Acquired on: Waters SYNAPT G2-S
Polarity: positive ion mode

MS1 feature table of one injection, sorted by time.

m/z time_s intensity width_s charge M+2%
190.111 695 2.5e2 72 - -
179.121 695 2.3e2 23 - -
174.090 695 2.1e2 33 - -
595.232 695 1.5e2 28 - -
485.303 699 6.8e2 20 - -
549.194 699 4.1e2 44 - -
161.108 699 3.9e2 44 - -
167.080 699 3.0e2 44 - -
333.335 699 2.7e2 39 - -
286.953 699 2.4e2 64 - -
216.837 699 2.3e2 39 - -
457.278 699 2.2e2 28 - -
345.188 699 1.9e2 35 - -
672.765 699 1.8e2 44 - -
546.813 703 4.1e2 48 - -
329.199 703 3.1e2 36 - -
167.120 703 2.6e2 64 - -
124.076 703 2.5e2 56 - -
376.259 703 2.4e2 67 - -
550.631 703 2.4e2 52 - -
150.092 703 2.4e2 43 - -
309.203 703 2.0e2 24 - -
251.126 703 1.9e2 39 - -
588.812 703 1.8e2 39 - -
151.124 707 5.3e2 115 - -
389.094 707 4.2e2 75 - -
448.886 707 3.6e2 36 - -
261.073 707 2.7e2 51 - -
617.250 707 2.5e2 48 - -
752.787 707 2.3e2 68 - -
121.041 707 2.0e2 47 - -
228.233 707 1.7e2 28 - -
373.122 711 5.8e2 36 - -
194.129 711 4.4e2 126 - -
355.153 711 4.0e2 28 - -
401.141 711 3.2e2 67 - -
274.171 711 3.0e2 44 - -
132.082 711 2.9e2 33 - -
479.843 711 2.6e2 28 - -
359.202 711 2.5e2 44 - -
239.092 711 2.2e2 35 - -
181.110 711 2.1e2 33 - -
435.169 711 1.7e2 47 - -
406.177 711 1.7e2 28 - -
138.103 715 1.3e3 223 - -
779.148 715 1.3e3 24 1 51
333.095 715 1.2e3 223 - -
111.092 715 1.1e3 227 - -
357.148 715 5.7e2 60 1 -
610.184 715 5.0e2 31 - -
421.152 715 4.5e2 33 - -
350.254 715 3.0e2 108 - -
164.108 715 3.0e2 31 - -
255.118 715 2.7e2 20 - -
431.242 715 2.5e2 28 - -
356.194 715 2.1e2 39 - -
187.127 720 1.1e3 135 - -
176.119 720 7.5e2 195 - -
139.087 720 4.5e2 223 - -
239.090 720 4.4e2 84 - -
249.049 720 4.2e2 100 - -
103.076 720 3.6e2 151 - -
609.258 720 3.2e2 33 - -
259.915 720 3.0e2 28 - -
325.271 720 2.4e2 87 - -
130.159 720 2.1e2 36 - -
274.095 720 2.0e2 44 - -
514.874 723 6.4e2 75 - -
240.003 723 3.8e2 56 - -
218.107 726 4.7e2 39 - -
465.175 726 4.4e2 44 - -
126.087 726 2.8e2 44 - -
259.079 726 2.6e2 44 - -
533.221 726 2.2e2 59 - -
353.080 726 2.1e2 31 - -
750.783 731 5.8e2 63 - -
140.082 731 3.0e2 56 - -
192.122 731 1.8e2 33 - -
233.078 735 7.8e2 240 - -
333.151 735 4.5e2 95 - -
766.749 735 4.2e2 52 - -
358.832 735 3.3e2 44 - -
343.173 735 2.9e2 100 - -
155.155 735 2.6e2 72 - -
176.081 735 1.8e2 36 - -
104.959 735 1.7e2 36 - -
152.119 739 8.4e2 171 - -
289.069 739 7.8e2 60 - -
365.139 739 6.5e2 48 - -
149.108 739 5.4e2 69 - -
216.124 739 3.1e2 52 - -
174.127 743 8.0e2 28 - -
231.120 743 3.8e2 36 - -
190.134 743 3.5e2 211 - -
204.124 743 2.9e2 104 - -
350.268 743 2.5e2 24 - -
221.075 743 2.5e2 56 - -
232.170 743 2.2e2 64 - -
672.774 743 2.2e2 36 - -
444.243 743 2.2e2 20 - -
658.790 743 2.1e2 28 - -
188.118 747 4.3e2 64 - -
190.109 747 4.0e2 107 - -
400.219 747 3.9e2 52 - -
162.113 747 3.1e2 64 - -
152.082 747 2.8e2 80 - -
845.702 747 2.4e2 41 - -
165.049 747 2.3e2 59 - -
698.771 751 5.3e2 107 - -
220.112 751 4.3e2 107 - -
153.103 751 4.2e2 69 - -
181.115 751 3.3e2 43 - -
719.521 751 3.2e2 20 - -
135.004 751 2.9e2 100 - -
412.842 751 2.4e2 31 - -
461.141 751 2.3e2 43 - -
355.278 751 2.3e2 36 - -
548.821 751 2.2e2 60 - -
411.857 751 2.1e2 23 - -
125.108 754 2.0e3 227 - -
122.097 754 1.2e3 228 - -
162.103 754 9.1e2 179 - -
421.147 754 7.5e2 64 - -
761.568 754 6.6e2 28 1 -
153.114 754 4.6e2 156 - -
285.132 754 4.2e2 103 - -
614.801 754 4.2e2 24 - -
163.123 754 3.5e2 52 - -
174.103 754 3.4e2 87 - -
681.273 754 3.0e2 83 - -
383.317 754 2.7e2 31 - -
606.783 754 2.6e2 64 - -
550.627 754 2.6e2 48 - -
337.110 754 2.3e2 44 - -
356.193 754 2.3e2 35 - -
172.113 754 2.1e2 31 - -
385.291 754 2.0e2 43 - -
302.926 754 2.0e2 31 - -
465.172 759 5.1e2 199 - -
236.171 759 4.7e2 33 - -
166.952 759 3.6e2 59 - -
366.240 759 2.9e2 31 - -
259.153 759 2.8e2 95 - -
192.151 759 2.5e2 44 - -
231.100 759 2.4e2 92 - -
302.076 759 2.4e2 16 - -
156.080 759 2.3e2 43 - -
218.129 759 2.2e2 43 - -
164.082 759 2.0e2 52 - -
725.301 759 1.9e2 36 - -
243.928 759 1.6e2 28 - -
537.165 762 2.3e3 23 - -
530.853 762 7.9e2 39 - -
139.099 762 5.2e2 44 - -
167.119 762 4.2e2 56 - -
352.105 762 4.2e2 16 - -
290.846 762 3.7e2 44 - -
396.876 762 3.5e2 36 - -
303.101 762 3.2e2 31 - -
204.150 762 3.0e2 44 - -
656.789 762 2.5e2 31 - -
178.098 762 2.5e2 36 - -
100.076 762 2.2e2 23 - -
172.153 762 2.1e2 28 - -
836.742 762 2.0e2 64 - -
284.331 762 1.7e2 41 - -
179.064 767 1.2e3 248 - -
175.132 767 5.9e2 39 - -
181.096 767 3.5e2 48 - -
208.885 767 2.6e2 33 - -
368.424 767 2.1e2 44 - -
136.077 767 1.9e2 39 - -
810.743 767 1.6e2 28 - -
354.285 770 6.5e2 75 - -
259.116 770 3.5e2 69 - -
363.105 770 3.2e2 28 - -
630.777 770 3.2e2 64 - -
150.978 770 3.1e2 190 - -
204.126 770 2.9e2 31 - -
402.358 770 2.6e2 64 - -
132.081 770 2.0e2 36 - -
279.093 775 1.6e3 248 - -
467.204 775 6.5e2 15 - -
483.178 775 5.9e2 16 - -
165.103 775 4.1e2 115 - -
240.005 775 3.1e2 72 - -
202.134 775 2.5e2 67 - -
184.113 775 2.2e2 95 - -
337.103 779 6.8e2 28 - -
226.159 779 4.4e2 20 - -
151.087 779 4.3e2 44 - -
430.389 779 3.1e2 44 - -
305.101 779 3.0e2 28 - -
121.077 779 2.9e2 67 - -
206.129 779 2.4e2 64 - -
210.085 779 1.8e2 35 - -
271.153 782 7.6e2 79 - -
227.125 782 4.0e2 31 - -
164.107 782 3.5e2 33 - -
189.053 782 3.1e2 56 - -
313.236 782 2.8e2 40 - -
158.191 782 1.9e2 36 - -
166.108 787 6.0e2 20 - -
331.209 787 5.9e2 108 - -
327.226 787 1.8e2 23 - -
164.128 790 1.0e3 21 - -
136.087 790 4.8e2 33 - -
192.125 790 3.3e2 28 - -
375.214 795 2.3e3 240 - -
146.981 795 1.9e3 159 - -
301.075 795 1.2e3 59 - -
290.074 795 1.2e3 20 - -
110.072 795 1.2e3 33 - -
107.061 795 1.0e3 28 - -
139.915 795 9.8e2 25 - -
109.077 795 9.1e2 80 - -
259.916 795 7.0e2 20 - -
216.128 795 5.5e2 40 - -
411.864 795 5.3e2 12 - -
134.072 795 5.1e2 48 - -
168.113 795 3.9e2 21 - -
352.102 795 3.8e2 28 - -
595.234 795 3.2e2 23 - -
130.160 795 3.0e2 28 - -
631.272 795 2.3e2 31 - -
128.144 798 3.4e3 20 - -
125.083 798 3.1e3 227 - -
410.847 798 3.1e3 17 - -
248.871 798 2.0e3 17 - -
232.897 798 1.6e3 13 - -
766.757 798 1.6e3 17 - -
342.860 798 1.3e3 13 - -
163.099 798 1.3e3 28 - -
112.896 798 1.3e3 17 - -
494.810 798 1.2e3 17 - -
562.796 798 1.1e3 17 - -
782.732 798 1.1e3 13 - -
452.831 798 1.1e3 13 - -
656.793 798 1.0e3 25 - -
480.830 798 9.5e2 13 - -
384.845 798 9.4e2 21 - -
264.845 798 8.6e2 56 - -
751.795 798 8.4e2 13 - -
426.822 798 8.4e2 21 - -
672.765 798 8.4e2 13 - -
588.805 798 8.1e2 13 - -
824.719 798 7.7e2 17 - -
266.842 798 7.5e2 13 - -
520.819 798 7.2e2 13 - -
178.123 798 6.9e2 45 - -
463.868 798 6.6e2 25 - -
646.756 798 6.5e2 13 - -
400.818 798 6.3e2 17 - -
250.868 798 5.8e2 17 - -
292.073 798 5.8e2 20 - -
114.894 798 5.5e2 36 - -
290.849 798 5.2e2 28 - -
255.120 798 4.9e2 17 - -
179.118 798 4.3e2 144 - -
386.842 798 4.2e2 25 - -
370.867 798 3.4e2 28 - -
194.118 803 3.3e3 17 - -
189.114 803 2.7e3 17 - -
213.112 803 2.6e3 40 - -
100.113 803 2.5e3 12 - -
166.099 803 1.8e3 25 - -
206.886 803 1.0e3 25 - -
120.082 803 8.2e2 12 - -
216.923 803 6.4e2 20 - -
150.129 803 5.0e2 40 - -
145.955 807 1.5e3 12 - -
133.064 807 1.4e3 20 - -
122.965 810 3.1e3 20 - -
156.890 810 2.6e3 12 - -
241.884 810 2.5e3 12 - -
213.889 810 2.2e3 12 - -
197.917 810 1.9e3 12 - -
109.960 810 5.7e2 16 - -
142.960 810 5.1e2 28 - -
272.880 810 5.0e2 31 - -
127.980 810 4.7e2 36 - -
177.958 810 4.5e2 20 - -
202.896 810 4.4e2 20 - -
111.011 810 3.9e2 24 - -
131.931 815 1.9e3 16 - -
101.986 815 3.8e2 31 - -
154.990 815 3.2e2 24 - -
230.867 815 3.0e2 20 - -
111.969 818 1.7e3 31 - -
357.841 818 1.0e3 28 - -
260.890 818 3.8e2 28 - -
146.953 818 3.5e2 16 - -
247.893 823 1.7e3 36 - -
279.865 823 1.5e3 32 - -
258.887 823 1.0e3 28 - -
160.965 823 8.4e2 24 - -
139.964 823 7.7e2 28 - -
115.980 823 6.8e2 31 - -
104.959 823 6.5e2 16 - -
136.463 823 5.6e2 28 - -
173.870 823 5.5e2 16 - -
290.859 823 4.9e2 24 - -
138.960 823 4.2e2 31 - -
261.907 823 3.8e2 32 - -
127.458 823 3.5e2 20 - -
112.978 823 3.3e2 59 - -
202.428 823 3.0e2 31 - -
118.067 823 2.4e2 16 - -
162.939 823 2.3e2 44 - -
119.089 823 2.1e2 28 - -
262.857 827 3.1e3 32 - -
114.972 827 2.8e3 44 - -
201.888 827 1.7e3 36 - -
307.860 827 1.6e3 55 - -
303.884 827 1.2e3 36 - -
135.993 827 1.1e3 36 - -
411.757 827 1.1e3 24 1 -
218.867 827 9.0e2 28 - -
217.860 827 8.4e2 32 - -
186.957 827 6.8e2 28 - -
149.957 827 6.7e2 20 - -
100.933 827 6.6e2 28 - -
219.929 827 6.3e2 36 - -
188.938 827 6.2e2 39 - -
196.410 827 5.9e2 32 - -
408.787 827 4.6e2 20 - -
185.893 827 4.4e2 44 - -
165.923 827 4.1e2 15 - -
187.406 827 3.6e2 24 - -
233.877 827 3.3e2 28 - -
156.967 827 3.1e2 44 - -
216.933 827 3.1e2 55 - -
226.393 827 2.9e2 36 - -
425.784 827 2.8e2 20 - -
110.961 827 2.7e2 44 - -
130.943 827 2.2e2 31 - -
135.946 827 2.1e2 31 - -
191.941 831 2.7e3 39 - -
172.978 831 2.3e3 36 - -
101.940 831 1.4e3 44 - -
234.863 831 1.3e3 32 - -
201.957 831 8.3e2 63 - -
172.863 831 8.1e2 28 - -
392.815 831 8.0e2 36 - -
246.862 831 7.6e2 36 - -
150.915 831 6.2e2 55 - -
219.899 831 6.1e2 36 - -
453.786 831 6.1e2 23 - -
260.861 831 6.1e2 31 - -
396.792 831 4.8e2 36 1 -
325.870 831 4.4e2 40 - -
171.421 831 3.9e2 20 - -
231.889 831 3.6e2 20 - -
293.856 831 3.5e2 44 - -
193.950 831 2.9e2 16 - -
305.865 831 2.7e2 51 - -
169.915 831 2.6e2 28 - -
289.916 831 2.6e2 31 - -
264.345 831 2.6e2 23 - -
170.982 831 2.5e2 36 - -
240.394 831 2.2e2 31 - -
122.970 831 1.8e2 28 - -
212.396 831 1.7e2 20 - -
179.937 831 1.6e2 44 - -
131.951 835 2.4e3 31 - -
124.957 835 1.5e3 39 - -
145.930 835 1.4e3 36 - -
193.917 835 1.4e3 44 - -
276.884 835 8.2e2 36 - -
367.827 835 7.0e2 32 - -
131.963 835 5.9e2 32 - -
322.889 835 5.2e2 28 - -
251.907 835 4.2e2 36 - -
185.928 835 4.2e2 20 - -
166.934 835 4.1e2 32 - -
409.761 835 4.1e2 15 - -
348.888 835 3.8e2 44 - -
199.944 835 3.5e2 31 - -
206.949 835 2.8e2 43 - -
116.928 835 2.6e2 43 - -
265.865 835 2.2e2 32 - -
252.874 835 2.2e2 43 - -
212.937 835 2.2e2 44 - -
129.956 835 2.0e2 28 - -
167.918 838 3.1e3 51 - -
196.912 838 1.8e3 32 - -
275.888 838 1.7e3 36 - -
197.912 838 9.0e2 23 - -
149.907 838 7.7e2 71 - -
177.902 838 6.1e2 55 - -
408.853 838 4.3e2 28 - -
157.963 838 3.8e2 34 - -
210.939 838 3.6e2 51 - -
114.958 838 3.5e2 32 - -
224.910 838 3.0e2 36 - -
174.938 838 2.9e2 32 - -
329.848 838 2.9e2 39 - -
143.968 838 2.8e2 39 - -
221.912 838 2.8e2 31 - -
128.952 838 2.7e2 36 - -
